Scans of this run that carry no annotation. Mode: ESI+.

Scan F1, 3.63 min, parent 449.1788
mass  int
99.039  0.012
133.063  0.021
147.045  0.008
149.056  0.010
191.072  0.013
205.084  0.014
217.097  0.009
233.113  0.012
260.144  0.009
271.106  0.008
293.130  0.009
331.144  0.009
333.097  0.076
334.100  0.019
349.197  0.009
351.218  0.014
413.235  0.009
429.243  0.008
446.290  0.009
447.231  0.040
447.274  0.031
449.179  1.000

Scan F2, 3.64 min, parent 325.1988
mass  int
130.046  0.091
135.077  0.102
139.074  0.102
149.062  0.086
159.049  0.096
165.130  0.091
167.098  0.134
205.118  0.080
221.115  0.078
233.080  0.091
255.138  0.102
277.218  0.155
282.128  0.096
283.106  0.075
291.130  0.104
295.234  0.134
307.181  0.152
308.198  0.075
323.124  0.086
323.184  0.099
323.232  0.075
325.199  1.000

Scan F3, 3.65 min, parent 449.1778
mass  int
89.051  0.016
149.022  0.105
149.057  0.278
150.061  0.044
167.033  0.020
183.094  0.016
193.083  0.062
229.067  0.035
229.200  0.015
230.071  0.025
233.118  0.015
238.081  0.019
245.223  0.017
258.098  0.014
290.153  0.016
333.087  0.029
342.106  0.020
351.220  0.017
431.233  0.018
447.239  0.072
447.271  0.043
449.178  1.000

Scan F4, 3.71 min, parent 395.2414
mass  int
155.101  0.057
165.124  0.057
167.108  0.037
169.084  0.046
173.089  0.039
189.110  0.036
207.134  0.036
226.098  0.039
243.138  0.046
257.187  0.037
268.958  0.036
288.112  0.040
293.207  0.046
295.230  0.053
296.194  0.043
333.180  0.041
334.115  0.041
335.224  0.122
351.147  0.037
393.223  0.093
393.273  0.084
395.242  1.000

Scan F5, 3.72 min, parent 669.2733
mass  int
95.045  0.033
227.143  0.055
228.151  0.034
231.135  0.030
287.165  0.028
337.101  0.173
338.109  0.059
339.246  0.094
353.103  0.134
353.196  0.224
354.100  0.036
354.201  0.030
355.203  0.026
370.174  0.026
549.234  0.123
609.252  0.269
610.253  0.122
666.400  0.024
667.311  0.026
667.365  0.041
667.408  0.027
669.273  1.000

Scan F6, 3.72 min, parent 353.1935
mass  int
110.101  0.021
179.103  0.024
193.094  0.026
219.097  0.038
233.077  0.023
235.129  0.020
235.996  0.021
236.201  0.020
239.122  0.024
250.015  0.019
277.147  0.022
277.224  0.038
293.209  0.041
295.223  0.033
301.098  0.022
305.164  0.022
334.137  0.021
335.227  0.032
335.271  0.026
351.178  0.035
351.219  0.103
353.196  1.000

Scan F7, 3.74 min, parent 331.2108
mass  int
121.025  0.150
149.057  1.000
150.062  0.076
165.052  0.822
166.056  0.128
171.102  0.058
175.092  0.070
189.111  0.080
313.202  0.048

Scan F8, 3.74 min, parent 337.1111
mass  int
107.033  0.095
125.093  0.089
151.151  0.095
155.028  0.086
163.108  0.086
191.040  0.095
203.106  0.107
215.093  0.135
257.190  0.101
263.079  0.076
265.142  0.095
267.049  0.083
286.150  0.092
297.138  0.089
301.058  0.092
301.198  0.086
303.189  0.076
317.173  0.147
318.210  0.119
321.210  0.076
335.183  0.496
335.221  1.000

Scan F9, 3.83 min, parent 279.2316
mass  int
79.048  0.091
80.053  0.066
81.061  0.077
85.097  0.083
91.053  0.074
95.044  0.068
95.080  0.191
107.072  0.142
109.093  0.085
113.100  0.074
121.094  0.085
123.112  0.171
127.084  0.083
133.094  0.165
137.128  0.160
153.124  0.066
163.100  0.097
171.107  0.077
207.142  0.077
262.221  0.088
277.182  0.100
279.234  1.000

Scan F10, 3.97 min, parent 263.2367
mass  int
81.067  0.075
85.058  0.049
95.080  0.143
97.098  0.057
98.971  0.043
133.101  0.036
137.127  0.045
147.113  0.090
149.127  0.049
151.124  0.069
166.167  0.043
167.102  0.040
179.141  0.064
181.086  0.040
184.070  0.058
189.164  0.049
221.105  0.051
228.998  0.045
245.224  0.184
246.230  0.130
261.109  0.087
263.237  1.000

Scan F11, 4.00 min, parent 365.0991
mass  int
83.081  0.029
95.047  0.027
121.070  0.029
134.979  0.027
149.054  0.032
161.092  0.038
180.986  0.095
211.090  0.101
212.093  0.034
215.153  0.027
222.144  0.037
237.053  0.057
241.141  0.050
243.103  0.043
304.242  0.032
309.154  0.032
334.081  0.029
348.250  0.026
350.228  0.028
353.109  0.027
363.220  0.048
365.101  1.000

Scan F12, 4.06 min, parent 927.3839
mass  int
251.141  0.010
263.137  0.010
303.291  0.013
335.221  0.010
419.207  0.010
425.222  0.013
567.253  0.018
617.292  0.010
619.362  0.013
627.274  0.023
628.309  0.010
631.306  0.010
687.304  0.022
747.326  0.039
748.310  0.010
807.337  0.035
808.341  0.014
867.361  0.177
868.368  0.061
869.367  0.021
925.355  0.011
927.382  1.000

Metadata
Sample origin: Homo sapiens
Instrument: maXis
Study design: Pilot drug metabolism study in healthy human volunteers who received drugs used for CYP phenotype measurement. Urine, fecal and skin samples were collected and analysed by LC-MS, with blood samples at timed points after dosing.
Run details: clinical group: healthy; material: skin
Title: DrugMetabolism
Keywords: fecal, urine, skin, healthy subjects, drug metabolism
